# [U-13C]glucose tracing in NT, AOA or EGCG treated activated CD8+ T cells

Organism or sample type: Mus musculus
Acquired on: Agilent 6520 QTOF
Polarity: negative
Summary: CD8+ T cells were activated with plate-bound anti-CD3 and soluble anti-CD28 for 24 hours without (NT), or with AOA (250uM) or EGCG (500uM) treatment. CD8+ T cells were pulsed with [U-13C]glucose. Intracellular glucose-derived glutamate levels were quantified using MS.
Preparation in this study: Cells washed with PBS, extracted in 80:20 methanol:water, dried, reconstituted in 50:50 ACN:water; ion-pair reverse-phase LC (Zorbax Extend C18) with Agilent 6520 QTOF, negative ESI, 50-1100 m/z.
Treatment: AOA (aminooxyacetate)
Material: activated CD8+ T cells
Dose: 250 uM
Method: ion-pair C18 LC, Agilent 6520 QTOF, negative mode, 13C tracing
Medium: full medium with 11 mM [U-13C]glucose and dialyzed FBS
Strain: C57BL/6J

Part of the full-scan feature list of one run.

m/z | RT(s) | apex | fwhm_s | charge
376.905 | 358 | 5.5e3 | 4 | -
510.881 | 358 | 1.7e4 | 5 | 1
578.869 | 358 | 1.6e4 | 6 | -
442.894 | 358 | 1.6e4 | 4 | 1
714.845 | 358 | 1.3e4 | 6 | -
580.867 | 358 | 6.6e3 | 5 | -
716.841 | 358 | 4.8e3 | 6 | 1
646.857 | 359 | 1.4e4 | 6 | 1
782.832 | 359 | 1.3e4 | 6 | 1
850.820 | 359 | 1.0e4 | 6 | 1
918.808 | 359 | 7.5e3 | 6 | 1
986.795 | 360 | 5.4e3 | 7 | -
821.842 | 360 | 4.7e3 | 13 | -
889.830 | 362 | 4.6e3 | 11 | -
588.898 | 365 | 7.7e4 | 13 | -
656.886 | 365 | 5.1e4 | 13 | 1
316.948 | 365 | 9.7e4 | 19 | -
452.923 | 365 | 7.8e4 | 19 | 1
520.911 | 365 | 7.6e4 | 14 | -
384.935 | 365 | 7.4e4 | 19 | -
962.832 | 365 | 9.2e3 | 10 | -
1268.776 | 365 | 7.8e3 | 9 | -
724.874 | 366 | 4.8e4 | 13 | 1
317.951 | 366 | 6.2e3 | 19 | -
758.868 | 367 | 9.0e3 | 11 | -
826.856 | 367 | 1.3e4 | 10 | -
792.862 | 367 | 4.6e4 | 12 | -
996.825 | 367 | 2.0e4 | 11 | 1
1132.800 | 367 | 1.2e4 | 10 | -
521.914 | 367 | 7.2e3 | 12 | -
1336.764 | 367 | 5.9e3 | 9 | -
928.837 | 368 | 2.7e4 | 11 | 1
1064.812 | 368 | 1.5e4 | 10 | -
589.902 | 368 | 8.2e3 | 12 | 1
1166.795 | 368 | 5.5e3 | 10 | 1
1404.752 | 368 | 4.7e3 | 9 | -
860.849 | 368 | 3.7e4 | 12 | 1
1200.789 | 368 | 1.0e4 | 10 | -
1098.807 | 368 | 6.9e3 | 10 | -
1234.783 | 368 | 5.2e3 | 9 | -
894.844 | 369 | 1.1e4 | 10 | -
1030.819 | 369 | 7.6e3 | 10 | -
929.896 | 372 | 6.4e3 | 2 | -
521.970 | 372 | 7.6e3 | 2 | 1
997.881 | 372 | 5.2e3 | 3 | -
966.001 | 372 | 1.7e4 | 6 | 1
657.950 | 372 | 9.2e3 | 2 | -
725.935 | 372 | 8.4e3 | 2 | -
861.906 | 372 | 7.1e3 | 3 | -
386.003 | 372 | 7.0e3 | 3 | 1
182.042 | 372 | 5.4e3 | 3 | 1
453.990 | 372 | 7.1e3 | 2 | 1
318.016 | 372 | 4.9e3 | 3 | -
1033.988 | 373 | 4.8e3 | 4 | 1
894.842 | 375 | 1.0e4 | 3 | 1
962.829 | 375 | 8.0e3 | 3 | 1
758.867 | 375 | 7.6e3 | 3 | -
1030.817 | 375 | 6.9e3 | 3 | -
1268.772 | 375 | 6.2e3 | 3 | 1
1098.804 | 375 | 5.9e3 | 3 | 1
928.835 | 375 | 2.3e4 | 3 | 1
1064.810 | 375 | 1.3e4 | 3 | 1
826.855 | 375 | 1.0e4 | 3 | 1
1200.784 | 375 | 8.1e3 | 3 | -
725.875 | 375 | 5.5e3 | 2 | 1
1336.759 | 375 | 4.9e3 | 3 | 1
996.822 | 375 | 1.7e4 | 3 | 1
1132.797 | 375 | 9.9e3 | 3 | 1
793.861 | 375 | 6.4e3 | 2 | -
453.926 | 375 | 6.1e3 | 4 | 1
589.901 | 375 | 8.0e3 | 3 | -
657.887 | 375 | 6.2e3 | 2 | 1
521.913 | 376 | 6.9e3 | 4 | -
385.938 | 376 | 5.3e3 | 6 | -
112.986 | 376 | 2.4e5 | 27 | 1
248.961 | 376 | 1.1e5 | 19 | 1
180.973 | 376 | 3.9e4 | 20 | 1
900.355 | 376 | 5.3e3 | 2 | 1
866.361 | 376 | 4.9e3 | 2 | 1
934.349 | 376 | 4.8e3 | 2 | 1
1002.334 | 376 | 4.6e3 | 2 | 1
1075.832 | 376 | 7.2e3 | 2 | 1
1143.818 | 376 | 5.7e3 | 2 | 1
1211.808 | 376 | 5.2e3 | 2 | 1
735.894 | 377 | 1.9e4 | 2 | 1
803.882 | 377 | 1.5e4 | 2 | 1
871.871 | 377 | 1.4e4 | 2 | 1
939.857 | 377 | 1.2e4 | 2 | 1
1007.846 | 377 | 9.8e3 | 2 | 1
531.932 | 377 | 2.4e4 | 3 | 1
599.919 | 377 | 2.4e4 | 3 | 1
667.907 | 377 | 2.3e4 | 2 | 1
395.957 | 377 | 2.9e4 | 3 | 1
463.945 | 377 | 2.5e4 | 3 | 1
746.916 | 377 | 1.0e4 | 2 | 1
882.891 | 377 | 7.4e3 | 2 | 1
950.878 | 377 | 6.2e3 | 2 | 1
1018.865 | 377 | 4.7e3 | 2 | 1
327.969 | 377 | 3.1e4 | 2 | 1
678.928 | 377 | 1.1e4 | 2 | 1
610.941 | 377 | 1.0e4 | 2 | 1
814.904 | 377 | 8.5e3 | 2 | 1
124.007 | 378 | 1.2e5 | 2 | 1
191.994 | 378 | 7.3e4 | 2 | 1
259.982 | 378 | 2.7e4 | 2 | 1
271.004 | 378 | 2.1e4 | 1 | -
406.979 | 378 | 1.3e4 | 1 | 1
474.966 | 378 | 1.2e4 | 1 | 1
542.954 | 378 | 1.1e4 | 1 | 1
338.991 | 378 | 9.0e3 | 1 | 1
621.963 | 378 | 4.8e3 | 1 | -
187.092 | 378 | 6.0e4 | 2 | -
301.085 | 378 | 1.4e4 | 2 | -
181.071 | 378 | 9.5e3 | 2 | -
233.096 | 378 | 7.8e3 | 2 | -
548.859 | 379 | 7.9e3 | 3 | -
684.833 | 379 | 5.7e3 | 2 | -
752.822 | 379 | 5.1e3 | 2 | -
526.876 | 380 | 7.1e3 | 3 | 1
322.914 | 380 | 1.7e4 | 5 | 1
390.901 | 380 | 1.2e4 | 5 | 1
458.888 | 380 | 9.1e3 | 4 | -
668.817 | 380 | 4.9e3 | 4 | -
690.799 | 380 | 5.6e3 | 3 | -
254.926 | 380 | 2.4e4 | 7 | 1
532.842 | 380 | 8.3e3 | 5 | -
600.829 | 380 | 6.5e3 | 5 | -
464.854 | 381 | 9.5e3 | 5 | -
149.054 | 381 | 7.1e3 | 4 | -
61.021 | 381 | 6.7e3 | 4 | -
185.076 | 382 | 1.2e5 | 3 | -
231.081 | 382 | 4.0e4 | 3 | 1
92.034 | 382 | 3.1e4 | 3 | -
123.048 | 382 | 1.4e4 | 3 | -
184.072 | 382 | 6.9e3 | 3 | -
105.038 | 382 | 6.5e3 | 3 | -
74.024 | 382 | 5.2e3 | 4 | -
299.069 | 382 | 5.1e4 | 3 | 1
167.065 | 382 | 1.3e4 | 3 | -
274.123 | 382 | 7.7e3 | 2 | -
118.041 | 382 | 1.6e4 | 3 | -
396.867 | 383 | 8.5e3 | 6 | -
606.796 | 383 | 6.6e3 | 5 | -
232.944 | 383 | 1.7e4 | 7 | -
306.898 | 383 | 1.2e4 | 6 | -
352.903 | 383 | 1.1e4 | 6 | -
328.879 | 383 | 9.6e3 | 6 | -
448.839 | 383 | 9.7e3 | 6 | -
470.820 | 383 | 8.0e3 | 6 | -
374.885 | 383 | 6.5e3 | 6 | -
680.749 | 383 | 6.2e3 | 6 | -
732.720 | 383 | 5.3e3 | 4 | -
544.774 | 384 | 5.6e3 | 5 | -
164.957 | 384 | 5.9e4 | 7 | 1
522.792 | 384 | 1.0e4 | 4 | -
538.808 | 384 | 9.7e3 | 7 | -
710.738 | 384 | 5.8e3 | 4 | -
500.810 | 384 | 1.4e4 | 4 | -
426.856 | 384 | 1.1e4 | 5 | -
642.750 | 384 | 9.4e3 | 4 | -
784.692 | 384 | 6.1e3 | 4 | -
620.769 | 385 | 1.6e4 | 4 | 1
404.874 | 385 | 8.8e3 | 5 | -
904.652 | 385 | 4.9e3 | 3 | -
762.709 | 385 | 1.1e4 | 4 | -
284.916 | 385 | 2.5e4 | 6 | -
478.827 | 385 | 1.9e4 | 4 | -
882.669 | 385 | 5.4e3 | 3 | -
609.779 | 385 | 4.8e3 | 4 | -
740.727 | 385 | 1.3e4 | 3 | -
358.869 | 385 | 1.1e4 | 5 | -
266.905 | 385 | 6.6e3 | 5 | -
658.766 | 385 | 6.6e3 | 6 | -
860.687 | 385 | 6.1e3 | 2 | -
549.799 | 385 | 5.1e3 | 3 | -
598.787 | 386 | 2.2e4 | 3 | -
718.745 | 386 | 1.6e4 | 3 | 1
527.818 | 386 | 6.6e3 | 4 | -
838.705 | 386 | 9.3e3 | 2 | -
587.796 | 386 | 6.6e3 | 4 | -
647.776 | 386 | 6.0e3 | 2 | 1
707.755 | 386 | 5.5e3 | 3 | 1
958.665 | 386 | 4.8e3 | 2 | -
767.735 | 386 | 4.7e3 | 3 | -
936.683 | 386 | 1.1e4 | 2 | 1
636.785 | 386 | 9.0e3 | 3 | 1
516.825 | 386 | 7.4e3 | 3 | 1
756.744 | 386 | 7.0e3 | 3 | -
576.805 | 386 | 4.7e4 | 3 | 1
456.846 | 386 | 3.7e4 | 4 | -
696.764 | 386 | 3.6e4 | 3 | -
816.722 | 386 | 2.3e4 | 3 | -
745.753 | 386 | 1.0e4 | 2 | 1
925.691 | 386 | 7.7e3 | 2 | -
1056.642 | 386 | 6.1e3 | 2 | -
876.704 | 386 | 5.1e3 | 3 | -
216.928 | 387 | 8.0e4 | 4 | -
78.959 | 387 | 5.1e4 | 4 | -
336.887 | 387 | 4.9e4 | 4 | -
434.864 | 387 | 4.7e4 | 2 | -
554.823 | 387 | 4.7e4 | 2 | 1
198.917 | 387 | 2.6e4 | 5 | -
614.803 | 387 | 1.5e4 | 2 | -
625.794 | 387 | 1.4e4 | 2 | 1
685.774 | 387 | 1.2e4 | 2 | 1
210.962 | 387 | 1.2e4 | 2 | -
565.815 | 387 | 1.1e4 | 2 | 1
854.721 | 387 | 1.0e4 | 2 | 1
805.732 | 387 | 9.1e3 | 2 | 1
865.711 | 387 | 8.1e3 | 2 | 1
663.792 | 387 | 7.8e3 | 2 | -
985.671 | 387 | 6.8e3 | 2 | -
1154.618 | 387 | 5.6e3 | 2 | -
1045.650 | 387 | 5.4e3 | 2 | -
876.701 | 387 | 4.8e3 | 4 | -
96.970 | 387 | 3.4e5 | 4 | 1
194.947 | 387 | 2.1e5 | 2 | -
176.936 | 387 | 1.1e5 | 2 | -
314.905 | 387 | 6.9e4 | 2 | -
674.782 | 387 | 3.7e4 | 2 | 1
794.741 | 387 | 2.5e4 | 2 | 1
914.700 | 387 | 1.9e4 | 2 | 1
734.763 | 387 | 1.3e4 | 2 | 1
1034.659 | 387 | 1.0e4 | 2 | -
974.681 | 387 | 8.6e3 | 2 | 1
723.771 | 387 | 7.0e3 | 2 | -
843.731 | 387 | 6.3e3 | 1 | 1
291.065 | 387 | 6.3e3 | 2 | -
783.752 | 387 | 6.1e3 | 1 | -
903.710 | 387 | 5.9e3 | 1 | -
412.881 | 387 | 5.5e3 | 2 | -
603.812 | 387 | 5.5e3 | 2 | -
318.876 | 387 | 4.8e3 | 5 | -
292.069 | 387 | 1.1e5 | 2 | 1
111.020 | 387 | 1.8e4 | 2 | -
295.079 | 387 | 1.1e4 | 2 | 1
112.023 | 387 | 4.7e3 | 2 | -
283.054 | 387 | 5.0e5 | 2 | 1
282.049 | 387 | 2.8e4 | 2 | -
191.019 | 387 | 7.3e3 | 2 | -
193.026 | 387 | 6.8e3 | 2 | -
248.077 | 387 | 4.7e3 | 2 | 1
221.053 | 388 | 2.2e5 | 1 | -
223.050 | 388 | 7.0e4 | 1 | -
220.048 | 388 | 1.2e4 | 2 | -
222.048 | 388 | 4.7e3 | 1 | -
379.145 | 388 | 1.7e4 | 1 | -
220.049 | 388 | 1.1e4 | 2 | -
378.146 | 388 | 5.8e3 | 1 | -
299.069 | 389 | 2.7e4 | 2 | 1
762.708 | 389 | 4.8e3 | 4 | -
426.855 | 390 | 5.0e3 | 4 | -
955.972 | 390 | 8.2e3 | 10 | 1
248.963 | 391 | 9.1e3 | 4 | -
254.926 | 391 | 5.9e3 | 5 | -
154.928 | 391 | 4.7e3 | 5 | -
292.068 | 393 | 2.0e4 | 2 | 1
191.019 | 393 | 1.1e4 | 4 | 1
193.026 | 393 | 1.0e4 | 3 | -
195.032 | 393 | 5.0e3 | 3 | -
385.963 | 394 | 1.1e4 | 3 | -
505.922 | 394 | 5.6e3 | 3 | 1
1033.988 | 394 | 1.3e4 | 10 | 1
214.033 | 394 | 5.5e3 | 3 | 1
407.945 | 394 | 5.4e3 | 3 | -
266.004 | 395 | 3.3e4 | 3 | 1
130.048 | 395 | 1.2e4 | 3 | -
287.986 | 395 | 8.3e3 | 3 | 1
337.062 | 395 | 7.7e3 | 2 | 1
457.021 | 395 | 5.2e3 | 2 | 1
244.023 | 395 | 4.6e4 | 5 | 1
315.081 | 395 | 3.9e4 | 2 | 1
317.087 | 395 | 1.7e4 | 2 | -
318.090 | 395 | 9.2e3 | 2 | -
319.094 | 395 | 8.2e3 | 2 | -
146.046 | 395 | 8.4e5 | 3 | 1
149.056 | 395 | 6.5e4 | 3 | -
150.059 | 395 | 5.3e4 | 3 | -
128.035 | 395 | 2.7e4 | 3 | 1
151.062 | 395 | 1.7e4 | 3 | -
102.056 | 395 | 1.8e4 | 3 | -
103.059 | 395 | 5.0e3 | 3 | -
448.017 | 396 | 8.3e3 | 3 | -
328.058 | 396 | 1.8e4 | 2 | 1
777.083 | 396 | 4.9e3 | 2 | 1
306.077 | 396 | 8.4e5 | 2 | 1
310.089 | 396 | 4.5e4 | 2 | 1
657.124 | 396 | 1.2e4 | 2 | 1
635.142 | 397 | 2.8e4 | 2 | 1
639.152 | 397 | 4.9e3 | 2 | 1
426.035 | 397 | 3.7e4 | 3 | 1
382.075 | 397 | 1.4e4 | 2 | 1
404.052 | 397 | 9.3e3 | 2 | 1
545.993 | 397 | 7.7e3 | 4 | 1
194.946 | 398 | 3.6e4 | 3 | -
176.935 | 398 | 1.9e4 | 3 | -
96.970 | 399 | 9.7e4 | 7 | -
314.905 | 399 | 1.4e4 | 7 | -
554.822 | 399 | 5.0e3 | 7 | -
118.051 | 399 | 1.5e4 | 3 | -
434.863 | 399 | 8.0e3 | 7 | -
216.027 | 399 | 7.5e3 | 2 | -
78.959 | 399 | 1.7e4 | 8 | -
336.887 | 399 | 9.2e3 | 7 | -
238.010 | 399 | 6.4e3 | 3 | 1
576.804 | 400 | 4.8e3 | 6 | -
164.957 | 400 | 1.4e4 | 5 | -
198.917 | 400 | 6.2e3 | 6 | -
108.012 | 401 | 4.7e3 | 2 | -
216.928 | 402 | 1.8e4 | 6 | -
456.846 | 402 | 5.6e3 | 7 | -
191.019 | 404 | 9.2e3 | 20 | 1
193.026 | 405 | 8.5e3 | 20 | -
253.995 | 405 | 6.6e3 | 5 | -
252.992 | 405 | 5.1e3 | 5 | -
230.007 | 405 | 1.8e4 | 4 | 1
407.008 | 405 | 5.6e3 | 4 | 1
132.030 | 406 | 5.6e5 | 3 | -
134.037 | 406 | 1.6e5 | 3 | -
133.033 | 406 | 1.1e5 | 3 | -
135.040 | 406 | 7.0e4 | 3 | -
287.049 | 406 | 3.1e4 | 3 | -
251.989 | 406 | 2.1e4 | 5 | -
136.043 | 406 | 1.7e4 | 3 | 1
288.053 | 406 | 1.3e4 | 3 | -
115.004 | 406 | 8.4e3 | 3 | -
371.948 | 406 | 5.9e3 | 5 | -
289.056 | 406 | 1.8e4 | 3 | -
88.040 | 406 | 1.1e4 | 3 | -
290.059 | 406 | 1.0e4 | 3 | -
291.063 | 406 | 6.2e3 | 3 | -
172.000 | 406 | 1.2e4 | 9 | -
216.018 | 408 | 8.1e3 | 5 | -
164.956 | 409 | 8.6e3 | 4 | -
78.959 | 410 | 1.4e4 | 5 | -
112.986 | 410 | 2.0e5 | 7 | -
68.996 | 411 | 4.4e4 | 7 | 1
306.076 | 412 | 2.4e4 | 2 | 1
213.049 | 412 | 6.8e3 | 2 | -
189.051 | 412 | 1.5e4 | 2 | 1
384.979 | 412 | 4.9e3 | 2 | -
273.087 | 413 | 5.4e3 | 2 | 1
243.039 | 413 | 7.7e4 | 2 | 1
383.179 | 413 | 2.7e4 | 1 | 1
265.020 | 413 | 2.4e4 | 2 | 1
174.016 | 413 | 1.8e4 | 3 | -
251.063 | 413 | 1.3e4 | 3 | -
335.087 | 413 | 1.2e4 | 1 | 1
433.071 | 413 | 7.4e3 | 2 | -
481.162 | 413 | 6.6e3 | 2 | 1
145.062 | 413 | 6.9e5 | 2 | 1
313.113 | 413 | 4.8e4 | 2 | 1
127.051 | 413 | 2.3e4 | 2 | -
128.039 | 413 | 5.6e3 | 2 | 1
405.142 | 414 | 1.6e4 | 1 | 1
357.049 | 414 | 1.3e4 | 1 | 1
237.092 | 414 | 9.9e5 | 8 | 1
475.191 | 415 | 4.2e5 | 5 | 1
1158.094 | 416 | 5.3e3 | 6 | 1
104.035 | 416 | 9.0e3 | 2 | 1
410.100 | 418 | 9.2e3 | 8 | -
412.115 | 418 | 1.5e4 | 8 | 1
335.068 | 419 | 1.3e5 | 9 | 1
497.173 | 419 | 9.7e4 | 8 | 1
337.066 | 419 | 8.1e3 | 9 | -
305.079 | 420 | 6.9e3 | 5 | -
757.252 | 421 | 1.6e4 | 5 | 1
131.046 | 421 | 6.3e4 | 3 | -
391.126 | 421 | 9.9e3 | 2 | -
229.024 | 422 | 7.7e3 | 2 | -
617.128 | 422 | 4.6e3 | 2 | 1
345.079 | 422 | 1.0e4 | 3 | -
388.148 | 423 | 5.5e3 | 3 | -
494.194 | 423 | 4.0e4 | 2 | 1
302.101 | 424 | 1.5e5 | 3 | 1
305.111 | 424 | 7.0e4 | 3 | 1
242.080 | 424 | 2.4e4 | 3 | 1
292.072 | 424 | 1.6e4 | 3 | 1
295.080 | 424 | 7.6e3 | 3 | -
354.071 | 424 | 4.5e4 | 3 | 1
357.080 | 424 | 2.1e4 | 2 | 1
245.089 | 424 | 1.1e4 | 3 | 1
370.088 | 424 | 8.0e3 | 3 | 1
426.134 | 425 | 5.2e3 | 3 | -
550.240 | 425 | 6.1e3 | 4 | 1
96.969 | 426 | 4.2e4 | 23 | -
301.053 | 426 | 5.1e3 | 3 | -
194.946 | 427 | 4.8e3 | 8 | -
154.027 | 428 | 6.6e3 | 4 | -
164.956 | 429 | 7.6e3 | 8 | -
274.104 | 431 | 6.7e3 | 2 | 1
334.006 | 432 | 4.9e3 | 3 | -
292.080 | 432 | 4.1e4 | 3 | 1
312.025 | 432 | 9.8e3 | 3 | 1
282.036 | 432 | 6.0e3 | 3 | -
214.049 | 433 | 1.1e5 | 3 | 1
217.058 | 433 | 4.3e4 | 3 | -
397.114 | 433 | 9.8e3 | 2 | 1
352.056 | 434 | 4.7e3 | 12 | 1
228.064 | 434 | 1.2e5 | 5 | 1
